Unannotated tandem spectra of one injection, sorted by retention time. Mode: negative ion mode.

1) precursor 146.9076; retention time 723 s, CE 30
[57.9744,6] / [61.9871,100]

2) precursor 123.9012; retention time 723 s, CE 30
[54.9770,4] / [56.9343,4] / [65.9973,26] / [77.0982,5] / [79.9561,9] / [94.9798,7] / [96.0194,32] / [96.9590,38] / [105.8928,6] / [123.9012,100]

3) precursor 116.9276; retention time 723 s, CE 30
[66.0086,19] / [90.0086,3] / [99.9248,23] / [100.9250,3] / [116.9276,100]

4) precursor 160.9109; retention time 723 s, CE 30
[66.0085,36] / [90.0087,13] / [115.9199,100] / [116.9199,15] / [116.9277,10] / [117.9177,13] / [118.0151,59] / [123.9011,7] / [125.8994,11] / [160.9110,72]

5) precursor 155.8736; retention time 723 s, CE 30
[57.9745,100] / [77.0054,21] / [80.9641,30] / [85.0032,37] / [93.0004,6] / [96.9589,4] / [108.9898,15] / [113.9254,7] / [123.9340,4] / [155.8737,81]

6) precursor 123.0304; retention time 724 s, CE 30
[64.0055,7] / [65.9973,25] / [71.0235,5] / [79.9560,9] / [96.0193,100] / [117.0735,6]

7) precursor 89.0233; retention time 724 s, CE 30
[52.7328,5] / [53.2021,4] / [59.8716,5] / [74.1076,5] / [89.0234,100]

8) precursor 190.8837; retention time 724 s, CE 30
[57.9745,100] / [119.8905,5] / [143.9012,10] / [151.0832,5] / [165.0714,6] / [165.1269,10] / [176.0113,9] / [190.8845,10]

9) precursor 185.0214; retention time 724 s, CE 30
[90.0087,100] / [165.1219,6] / [185.0222,14]

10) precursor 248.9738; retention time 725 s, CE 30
[66.9828,3] / [95.1080,4] / [108.8586,3] / [129.9320,4] / [165.0557,4] / [165.1238,7] / [165.1734,4] / [170.9870,8] / [248.9744,100]

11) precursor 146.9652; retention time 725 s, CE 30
[57.9745,8] / [61.9871,100]

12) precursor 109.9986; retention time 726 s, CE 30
[65.9970,2] / [74.9911,1] / [99.9248,8] / [109.9986,100]

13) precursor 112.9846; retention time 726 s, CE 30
[68.9946,100]

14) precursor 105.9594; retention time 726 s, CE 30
[51.0689,1] / [61.9872,1] / [63.9410,1] / [65.0134,10] / [67.9918,1] / [76.0579,1] / [105.9595,100]

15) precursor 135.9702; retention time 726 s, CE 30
[65.0133,21] / [65.9973,12] / [66.0085,25] / [80.9640,14] / [87.9994,17] / [93.0197,23] / [109.0033,5] / [109.0513,6] / [109.9412,54] / [135.9702,100]

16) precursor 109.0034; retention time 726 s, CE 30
[66.0086,68] / [81.9923,100] / [99.9242,41] / [109.0031,78]

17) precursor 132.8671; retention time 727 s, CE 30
[68.9946,100] / [77.0132,5] / [90.0087,8] / [106.0399,5] / [112.9846,32] / [115.9199,66] / [132.8672,95]

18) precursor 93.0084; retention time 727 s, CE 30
[65.0133,28] / [65.9973,100] / [93.0084,56]

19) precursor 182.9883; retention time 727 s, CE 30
[68.9946,61] / [112.9847,100]

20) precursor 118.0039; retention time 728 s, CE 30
[66.0086,100] / [100.9248,5] / [118.0041,17]

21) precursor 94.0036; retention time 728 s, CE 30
[65.9972,18] / [66.0086,12] / [67.0007,10] / [79.9561,22] / [94.0036,100]

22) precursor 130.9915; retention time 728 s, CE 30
[61.9871,100] / [115.9199,5]

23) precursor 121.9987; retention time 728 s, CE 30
[55.9672,10] / [61.9871,69] / [77.0963,11] / [79.9563,20] / [96.0189,100]

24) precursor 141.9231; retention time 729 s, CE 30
[99.9248,100] / [100.9249,7] / [109.9330,12] / [141.9230,7]

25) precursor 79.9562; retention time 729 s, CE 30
[79.9562,100]

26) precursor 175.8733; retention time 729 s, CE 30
[95.9157,100]

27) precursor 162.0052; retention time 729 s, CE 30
[61.9871,14] / [66.0086,46] / [115.9198,100] / [116.9201,7] / [118.0150,62] / [118.9916,7]

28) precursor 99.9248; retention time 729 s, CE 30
[65.0974,1] / [99.9248,100]

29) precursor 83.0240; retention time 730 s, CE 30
[54.6078,2] / [66.9579,5] / [70.6262,2] / [83.0240,100]

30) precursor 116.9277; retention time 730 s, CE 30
[66.0086,19] / [90.0089,3] / [99.9248,24] / [100.9247,2] / [116.9277,100]

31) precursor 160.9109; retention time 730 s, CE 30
[66.0086,37] / [90.0087,13] / [115.9199,100] / [116.9199,15] / [117.9181,16] / [118.0150,58] / [123.9011,8] / [125.8992,19] / [134.0465,8] / [160.9111,92]

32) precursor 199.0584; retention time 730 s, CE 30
[61.9871,100]

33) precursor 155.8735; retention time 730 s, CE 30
[57.9745,100] / [77.0055,19] / [80.9641,32] / [85.0032,32] / [96.9592,6] / [108.9895,10] / [113.9255,6] / [155.8737,75]

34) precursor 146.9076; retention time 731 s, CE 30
[57.9745,6] / [61.9871,100] / [146.9079,5]

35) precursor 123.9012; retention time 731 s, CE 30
[65.9971,8] / [79.9560,16] / [91.9035,3] / [94.9796,18] / [96.0193,31] / [96.9592,23] / [99.9830,3] / [123.9012,100]

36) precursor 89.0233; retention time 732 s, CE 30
[52.4482,4] / [58.4406,4] / [74.0307,4] / [89.0233,100]

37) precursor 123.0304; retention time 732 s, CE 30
[64.0053,5] / [65.9973,8] / [79.9561,22] / [87.0067,5] / [94.1088,5] / [94.9795,8] / [95.0129,5] / [96.0194,100] / [99.0128,5] / [123.0302,6]

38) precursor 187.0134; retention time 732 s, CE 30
[61.9871,43] / [66.0085,100] / [165.1209,81] / [165.1768,61] / [182.7786,51] / [183.0511,48]

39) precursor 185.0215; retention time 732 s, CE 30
[66.0084,5] / [68.9944,5] / [90.0086,100] / [158.0470,5] / [165.1174,5] / [185.0221,21]

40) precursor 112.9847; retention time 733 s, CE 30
[68.9946,100]

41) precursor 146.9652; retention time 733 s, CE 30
[57.9744,8] / [61.9871,100]

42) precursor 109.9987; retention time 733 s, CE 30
[66.0088,2] / [86.3219,1] / [99.9247,7] / [103.2154,1] / [106.2443,2] / [109.9987,100]

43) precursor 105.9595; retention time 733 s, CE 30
[65.0132,9] / [90.9290,1] / [100.0554,1] / [105.9595,100]

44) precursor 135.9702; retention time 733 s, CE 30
[65.0134,30] / [65.9972,10] / [66.0086,23] / [80.9641,20] / [87.9992,14] / [93.0196,23] / [99.9250,5] / [109.0507,10] / [109.9410,62] / [135.9704,100]

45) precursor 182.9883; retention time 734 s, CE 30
[68.9946,64] / [112.9847,100]

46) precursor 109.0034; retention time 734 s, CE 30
[65.0132,40] / [66.0086,31] / [81.9923,56] / [87.0209,23] / [99.9245,27] / [109.0036,100]

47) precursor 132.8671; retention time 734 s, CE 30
[68.9946,100] / [90.0088,7] / [112.9847,29] / [115.0028,5] / [115.9198,53] / [132.8671,92]

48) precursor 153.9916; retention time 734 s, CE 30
[66.0085,6] / [85.0033,41] / [87.9994,100] / [96.9587,6] / [103.9944,4] / [127.0255,57] / [153.9918,75]

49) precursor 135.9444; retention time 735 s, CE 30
[65.0133,45] / [65.9974,9] / [66.0085,53] / [80.9639,30] / [87.9994,27] / [93.0196,38] / [105.9594,8] / [109.0511,10] / [109.9411,100] / [135.9446,27]

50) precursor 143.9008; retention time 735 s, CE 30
[79.9562,100]

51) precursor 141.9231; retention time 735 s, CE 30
[99.9248,100] / [100.9250,7] / [109.9330,14] / [141.9230,9]

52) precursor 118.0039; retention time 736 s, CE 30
[66.0086,100] / [100.9249,7] / [118.0039,17]

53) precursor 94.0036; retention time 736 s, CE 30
[65.9973,13] / [66.0085,23] / [79.9560,17] / [82.1120,10] / [94.0036,100]

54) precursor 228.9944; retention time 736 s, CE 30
[61.9870,10] / [63.0206,8] / [68.9947,20] / [101.9441,11] / [112.9848,100] / [116.9340,11] / [165.1229,21] / [165.1696,11] / [182.9883,17]

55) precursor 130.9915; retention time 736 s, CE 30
[61.9871,100]

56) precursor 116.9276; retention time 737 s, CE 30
[66.0086,20] / [90.0086,4] / [99.9248,23] / [100.9247,2] / [116.9277,100]

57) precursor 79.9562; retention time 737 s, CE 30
[79.9562,100]

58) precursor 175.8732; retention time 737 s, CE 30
[79.9562,4] / [95.9158,100]

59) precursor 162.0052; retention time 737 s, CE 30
[61.9872,12] / [66.0086,43] / [115.9198,100] / [116.9199,8] / [118.0151,65] / [118.9915,5]

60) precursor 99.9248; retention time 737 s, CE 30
[63.9491,1] / [68.6822,1] / [72.7235,1] / [76.2355,1] / [99.9248,100]

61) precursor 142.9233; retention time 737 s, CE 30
[79.9562,100] / [99.9248,15] / [100.9249,12]

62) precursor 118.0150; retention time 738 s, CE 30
[66.0086,100] / [100.9249,9] / [118.0151,74]

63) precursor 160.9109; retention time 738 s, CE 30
[66.0086,27] / [90.0087,10] / [115.9199,100] / [116.9197,11] / [116.9278,9] / [117.9176,9] / [118.0152,41] / [123.9011,9] / [125.8991,11] / [160.9110,75]

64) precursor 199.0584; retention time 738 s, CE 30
[61.9871,100]

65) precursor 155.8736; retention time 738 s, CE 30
[57.9745,100] / [77.0055,24] / [80.9641,34] / [85.0033,30] / [93.0005,4] / [96.9593,5] / [108.9899,5] / [113.9254,12] / [155.8738,89]

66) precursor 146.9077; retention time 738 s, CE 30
[57.9745,6] / [61.9872,100]

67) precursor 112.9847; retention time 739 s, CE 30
[68.9946,100] / [95.9512,4]

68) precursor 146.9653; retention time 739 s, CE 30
[57.9745,7] / [61.9871,100]

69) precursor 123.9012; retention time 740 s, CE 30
[65.9973,8] / [79.9562,5] / [94.9799,6] / [96.0194,35] / [96.9592,25] / [123.9013,100]

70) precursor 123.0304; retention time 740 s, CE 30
[64.0055,5] / [65.9973,9] / [79.9564,9] / [94.9797,7] / [96.0193,100]

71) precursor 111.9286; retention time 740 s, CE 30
[63.9613,6] / [68.9946,100] / [79.9562,56] / [95.9514,5] / [111.9286,6]

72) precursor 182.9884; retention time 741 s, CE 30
[68.9946,62] / [112.9847,100]

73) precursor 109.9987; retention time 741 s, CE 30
[64.0052,2] / [65.9976,1] / [66.0087,2] / [99.9249,8] / [109.9987,100]

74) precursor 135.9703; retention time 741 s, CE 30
[65.0133,27] / [65.9972,13] / [66.0086,23] / [80.9641,17] / [87.9991,18] / [93.0197,22] / [99.9249,4] / [109.0508,5] / [109.9412,59] / [135.9704,100]

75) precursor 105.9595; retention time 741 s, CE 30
[61.8014,1] / [65.0134,9] / [73.7583,1] / [79.8596,1] / [92.6271,2] / [105.9595,100]

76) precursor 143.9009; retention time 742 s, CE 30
[79.9562,100]

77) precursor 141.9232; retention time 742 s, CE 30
[99.9248,100] / [100.9250,7] / [109.9331,13] / [141.9231,7]

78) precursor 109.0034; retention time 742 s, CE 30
[66.0085,37] / [68.0259,18] / [75.9430,18] / [81.9923,100] / [85.0041,19] / [86.9681,25] / [95.8927,23] / [99.9247,27] / [109.0032,40]

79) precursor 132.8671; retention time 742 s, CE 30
[65.9971,4] / [68.9945,81] / [71.0126,5] / [77.0133,5] / [90.0086,8] / [106.0036,5] / [112.9846,27] / [115.0028,7] / [115.9200,63] / [132.8671,100]

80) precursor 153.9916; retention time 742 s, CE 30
[66.0085,5] / [85.0032,78] / [87.9992,97] / [103.9947,5] / [127.0252,100] / [153.9916,71]

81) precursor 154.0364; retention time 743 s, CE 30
[66.0084,12] / [85.0033,56] / [87.9994,93] / [96.9591,12] / [127.0254,100]

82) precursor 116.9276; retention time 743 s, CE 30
[66.0085,19] / [90.0086,3] / [99.9248,27] / [100.9247,2] / [116.9276,100]

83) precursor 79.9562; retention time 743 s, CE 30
[79.9562,100]

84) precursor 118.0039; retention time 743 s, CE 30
[66.0085,100] / [100.9249,6] / [118.0041,15]

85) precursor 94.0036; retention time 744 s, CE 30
[60.0895,8] / [66.0085,11] / [79.9561,18] / [94.0037,100]

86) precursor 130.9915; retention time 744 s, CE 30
[61.9871,100]

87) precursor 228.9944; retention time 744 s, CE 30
[56.9060,9] / [61.9676,10] / [68.9945,27] / [112.9850,100] / [121.8424,11] / [134.1079,11] / [165.0920,12] / [165.1663,13] / [165.1899,13] / [174.9386,11]

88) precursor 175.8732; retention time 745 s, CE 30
[95.9157,100]

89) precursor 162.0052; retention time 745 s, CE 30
[61.9871,11] / [66.0086,40] / [115.9199,100] / [116.9201,8] / [118.0151,58] / [118.9919,5]

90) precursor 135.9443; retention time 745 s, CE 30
[65.0133,26] / [65.9972,12] / [66.0086,24] / [80.9641,22] / [87.9992,13] / [93.0195,31] / [105.9593,4] / [109.0507,10] / [109.9412,100] / [135.9443,34]

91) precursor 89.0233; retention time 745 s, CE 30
[55.0276,3] / [71.0124,5] / [71.9796,4] / [89.0233,100]

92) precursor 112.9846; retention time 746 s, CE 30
[68.9946,100] / [95.9513,4]

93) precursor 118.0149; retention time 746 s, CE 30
[66.0086,100] / [100.9247,4] / [118.0151,69]

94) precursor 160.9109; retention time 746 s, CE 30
[66.0085,36] / [90.0088,11] / [115.9199,100] / [116.9198,13] / [116.9276,11] / [117.9179,11] / [118.0152,48] / [125.8990,12] / [134.0465,8] / [160.9110,87]

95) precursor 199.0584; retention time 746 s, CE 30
[61.9872,100]

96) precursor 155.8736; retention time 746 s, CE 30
[57.9745,100] / [77.0055,23] / [79.9563,5] / [80.9641,41] / [85.0034,38] / [93.0007,6] / [96.9594,5] / [108.9898,6] / [113.9254,9] / [155.8737,77]

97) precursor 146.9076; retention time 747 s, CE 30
[57.9745,8] / [61.9871,100] / [146.9078,5]

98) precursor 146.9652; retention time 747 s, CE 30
[57.9744,8] / [61.9871,100]

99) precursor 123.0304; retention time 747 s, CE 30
[64.0053,4] / [65.9973,8] / [79.9562,20] / [96.0193,100] / [123.0302,6]

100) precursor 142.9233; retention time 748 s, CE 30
[79.9562,100] / [99.9248,11] / [100.9249,8]

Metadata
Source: Homo sapiens
Mass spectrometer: Thermo Q Exactive Orbitrap
Sample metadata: material: cultured cells; method: negative mode, reversed phase; time: 24 h; strain: 5637 bladder cancer cell line; treatment: Hypoxia plus glucose restriction; chromatography: Reversed phase; Acquity UPLC HSS T3 (150 x 2.1mm,1.8um)
Data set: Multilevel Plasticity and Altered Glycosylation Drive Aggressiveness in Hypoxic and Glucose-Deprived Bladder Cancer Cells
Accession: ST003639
